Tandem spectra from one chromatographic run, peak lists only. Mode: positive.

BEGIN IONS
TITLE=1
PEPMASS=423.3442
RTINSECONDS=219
116.9716 8
423.3387 100
END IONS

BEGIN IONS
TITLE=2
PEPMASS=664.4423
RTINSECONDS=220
161.1319 34
201.1274 8
203.1454 2
203.1585 3
207.1407 3
265.2537 12
283.1353 3
301.1391 8
319.1767 4
329.1409 7
341.2482 4
347.1513 25
349.2645 6
359.2564 4
365.1504 3
365.1774 3
611.3873 6
629.4072 100
664.4329 54
END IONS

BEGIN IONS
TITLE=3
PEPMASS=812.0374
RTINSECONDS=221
441.9843 11
515.9061 9
617.1804 2
618.0052 100
687.8623 2
812.0449 25
END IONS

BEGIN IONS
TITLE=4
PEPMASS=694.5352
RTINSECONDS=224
109.1074 4
579.5099 5
579.5368 100
694.5405 24
END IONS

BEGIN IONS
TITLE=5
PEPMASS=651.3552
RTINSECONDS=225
195.0381 31
595.2916 17
595.3250 2
651.3568 100
END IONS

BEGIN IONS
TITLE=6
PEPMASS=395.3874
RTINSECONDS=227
69.0736 13
98.9389 5
111.0811 4
123.1169 5
140.9872 10
148.8939 7
149.0240 4
195.0347 11
201.0443 100
201.0659 7
217.0148 4
219.0542 11
232.9799 12
233.9836 8
250.9937 5
293.0153 12
294.0099 17
335.2154 3
378.2447 8
395.3879 68
END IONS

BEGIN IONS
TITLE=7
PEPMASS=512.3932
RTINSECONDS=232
113.0591 5
121.0620 4
123.1202 6
125.0578 7
155.0781 21
217.1273 2
221.1459 5
333.3395 9
361.3414 6
363.3176 16
379.3647 75
381.3254 26
403.3530 7
407.3517 7
417.3326 3
421.3686 85
431.3396 45
433.3661 7
449.3632 42
467.3694 54
477.3512 44
477.3674 36
495.3672 100
512.3907 77
END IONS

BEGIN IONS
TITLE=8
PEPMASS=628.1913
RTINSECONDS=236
149.0429 5
223.0588 6
223.0645 15
281.0518 10
281.0684 10
341.0147 11
355.0661 96
371.0985 100
371.1198 12
445.1232 19
628.2005 28
END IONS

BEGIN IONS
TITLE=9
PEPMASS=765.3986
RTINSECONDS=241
294.0875 4
322.1166 7
378.1738 5
486.1494 21
542.2011 48
748.3731 100
748.4062 25
765.3983 6
END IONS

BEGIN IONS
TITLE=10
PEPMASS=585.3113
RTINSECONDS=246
116.9668 6
195.0349 100
195.0560 11
524.9847 5
585.3053 34
END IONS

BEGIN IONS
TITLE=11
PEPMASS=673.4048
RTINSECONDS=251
116.9698 11
195.0367 100
END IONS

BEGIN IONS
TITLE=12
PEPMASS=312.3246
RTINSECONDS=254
74.1041 3
118.0873 80
146.8742 3
195.0364 6
312.3261 100
END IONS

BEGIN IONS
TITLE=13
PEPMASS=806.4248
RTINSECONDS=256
184.0715 5
612.1877 9
721.4612 10
748.4645 16
788.0701 10
806.4274 100
END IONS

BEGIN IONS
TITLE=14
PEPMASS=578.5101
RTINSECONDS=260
293.2406 9
405.3850 3
543.4747 3
543.4961 6
561.4819 100
578.5157 53
END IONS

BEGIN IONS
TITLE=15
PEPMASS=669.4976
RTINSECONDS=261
146.9820 3
486.4302 13
610.4048 18
610.4319 15
669.4901 100
END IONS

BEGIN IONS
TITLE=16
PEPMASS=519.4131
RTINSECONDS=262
59.0631 100
177.0594 51
399.0400 25
501.3526 57
END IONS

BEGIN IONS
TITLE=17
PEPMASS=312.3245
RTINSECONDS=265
118.0869 71
195.0354 2
252.0259 2
294.0057 2
312.3259 100
END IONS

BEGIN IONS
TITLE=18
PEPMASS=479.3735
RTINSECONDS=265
155.0725 7
356.0676 7
372.1101 23
479.3684 100
END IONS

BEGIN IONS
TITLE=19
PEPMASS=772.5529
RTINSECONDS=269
184.0730 14
416.1830 2
417.1857 1
475.2632 1
476.2626 1
609.3696 1
653.4023 2
668.3140 1
712.3704 1
712.4833 1
713.4348 1
754.5345 1
770.0998 3
772.5432 100
END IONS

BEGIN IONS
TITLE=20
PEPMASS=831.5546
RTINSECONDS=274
195.0352 12
195.0461 4
219.1752 1
231.1783 12
695.4946 8
771.3120 11
771.4080 8
813.0616 8
831.5516 100
END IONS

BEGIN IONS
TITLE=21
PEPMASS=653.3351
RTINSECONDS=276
593.3028 5
597.1280 18
653.3349 100
END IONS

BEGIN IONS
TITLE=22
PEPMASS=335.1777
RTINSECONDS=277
57.0701 5
146.8724 11
149.0244 22
193.0584 26
223.0523 14
255.1738 22
256.9645 51
271.2016 64
271.2302 23
294.0028 24
335.1763 100
END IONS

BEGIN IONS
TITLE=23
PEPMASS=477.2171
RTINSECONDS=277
57.0771 4
147.1190 4
193.0400 4
213.1603 6
215.1423 7
223.0520 18
228.9995 5
243.1744 4
271.2079 16
279.1145 37
287.0240 2
305.0346 13
335.1764 42
335.2013 8
361.0950 38
415.8347 3
417.1563 100
477.2229 5
END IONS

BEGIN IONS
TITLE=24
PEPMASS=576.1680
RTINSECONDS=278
272.9149 2
315.0514 2
463.0516 38
479.0431 3
479.0838 94
497.0969 13
520.1038 76
576.1667 100
END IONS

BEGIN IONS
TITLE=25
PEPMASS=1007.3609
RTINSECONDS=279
479.0737 2
479.0916 4
813.0176 4
895.2250 37
951.2866 26
951.3343 2
1007.3589 100
END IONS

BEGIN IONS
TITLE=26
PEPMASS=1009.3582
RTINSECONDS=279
116.9682 2
116.9728 2
195.0359 26
371.0525 42
389.0623 43
389.0909 7
815.3527 15
897.2234 16
897.2647 5
953.2968 14
1009.3515 100
END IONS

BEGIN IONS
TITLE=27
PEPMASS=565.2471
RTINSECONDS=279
116.9684 4
159.0816 2
195.0364 26
215.1441 3
223.0505 16
241.0612 3
268.9500 4
271.2046 6
279.1139 12
297.1235 2
310.9954 6
329.0056 15
335.1753 9
353.0399 2
371.0536 100
397.0556 3
397.0686 2
453.1240 17
509.1834 53
565.2466 81
END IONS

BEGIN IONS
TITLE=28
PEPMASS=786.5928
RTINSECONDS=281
86.0983 1
104.1060 1
166.1211 1
166.1329 1
184.0729 20
207.9935 1
208.0016 1
502.3291 1
592.4698 14
621.3182 6
628.3066 2
643.2969 4
644.2649 1
644.2973 4
720.3262 1
726.2632 3
745.2494 7
768.5467 3
786.5980 100
END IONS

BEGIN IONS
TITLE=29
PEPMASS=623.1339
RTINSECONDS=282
147.1198 2
159.0805 3
205.0409 4
215.1447 3
216.1471 5
223.0527 22
224.0551 9
241.0654 4
242.2019 2
244.9997 2
271.2078 9
272.2097 11
279.1146 15
280.1181 15
298.1308 3
321.0248 2
335.1757 13
336.1802 13
337.1854 3
397.0673 3
398.0724 2
433.1550 11
434.1542 11
435.1642 5
453.1220 15
454.1263 24
455.1299 7
508.5967 3
509.1859 33
510.1902 100
511.1902 29
565.2493 12
566.2518 69
567.2552 33
621.3167 3
621.3324 3
END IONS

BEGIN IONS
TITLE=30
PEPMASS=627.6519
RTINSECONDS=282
57.0841 4
223.0473 10
223.0709 7
225.0535 7
247.0705 5
271.2170 7
272.2099 7
279.1263 10
303.1301 5
336.1735 8
359.1888 6
399.0598 9
434.4135 47
434.4429 3
510.1849 40
511.1829 28
566.2563 7
566.3066 7
567.2568 100
570.2645 14
571.2564 16
610.4446 18
END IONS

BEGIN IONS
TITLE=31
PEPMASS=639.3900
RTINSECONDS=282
215.1439 2
223.0526 7
224.0558 3
271.2065 4
272.2097 5
279.1148 7
280.1185 6
335.1782 6
336.1815 8
453.1226 7
454.1263 12
509.1853 19
510.1887 41
565.2472 8
566.2511 37
620.3416 3
621.3100 5
622.3132 100
623.3732 3
END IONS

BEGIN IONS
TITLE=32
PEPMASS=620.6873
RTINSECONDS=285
184.0730 2
193.0378 3
205.0397 3
215.1423 5
223.0527 11
241.1941 3
243.1741 3
271.2065 13
279.1144 16
335.1771 15
335.1955 2
397.0598 4
415.1403 6
433.1542 6
453.1230 26
499.2802 2
509.1843 100
525.2158 3
525.2402 2
565.2452 87
565.2875 3
566.2449 2
605.2806 6
END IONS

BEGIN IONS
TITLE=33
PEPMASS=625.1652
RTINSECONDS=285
215.1454 4
223.0484 7
223.0585 3
237.0830 8
241.0712 4
245.1820 4
279.1154 12
335.1751 10
336.1803 3
337.1755 2
431.1155 5
455.1312 4
456.1210 10
457.1284 6
509.1864 27
511.1944 12
512.1912 8
513.1897 4
513.2039 14
521.8625 5
529.0554 4
565.2507 100
568.2433 10
569.2457 4
569.2649 4
622.3486 4
END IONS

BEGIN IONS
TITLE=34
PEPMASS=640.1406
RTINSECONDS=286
223.0497 3
224.0576 2
272.2111 2
280.1176 3
335.1785 3
336.1866 4
453.1233 3
454.1202 5
509.1828 8
510.1888 22
511.1905 5
566.2491 16
567.2546 6
621.3104 3
622.3101 100
623.3165 71
END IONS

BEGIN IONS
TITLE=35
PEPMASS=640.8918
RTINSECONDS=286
337.1810 4
454.1191 3
455.1297 3
510.1842 9
511.1913 20
566.2521 4
567.2512 17
623.3116 100
624.3186 4
END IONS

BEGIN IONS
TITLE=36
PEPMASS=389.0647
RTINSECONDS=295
116.9689 37
134.9784 5
152.9898 3
195.0361 100
329.0076 2
371.0543 18
389.0664 5
END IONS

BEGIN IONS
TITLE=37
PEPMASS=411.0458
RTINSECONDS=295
116.9662 10
152.9890 3
217.0179 100
411.0487 15
END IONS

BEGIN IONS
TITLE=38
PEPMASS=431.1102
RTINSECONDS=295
116.9678 20
134.9763 8
195.0350 54
195.0559 3
237.0829 100
431.1162 12
END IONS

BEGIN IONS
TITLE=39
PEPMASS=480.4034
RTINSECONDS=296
125.0661 6
189.1322 11
337.3495 19
399.3609 5
403.3578 52
445.3681 58
463.3796 100
END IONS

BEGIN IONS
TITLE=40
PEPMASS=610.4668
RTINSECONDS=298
165.0942 29
180.0865 4
416.2204 6
431.3839 100
431.4237 2
593.4234 10
593.4492 10
593.4742 2
610.4728 35
END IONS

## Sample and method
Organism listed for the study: Homo sapiens/Rattus norvegicus
Sample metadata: method: QTOF positive mode
Study: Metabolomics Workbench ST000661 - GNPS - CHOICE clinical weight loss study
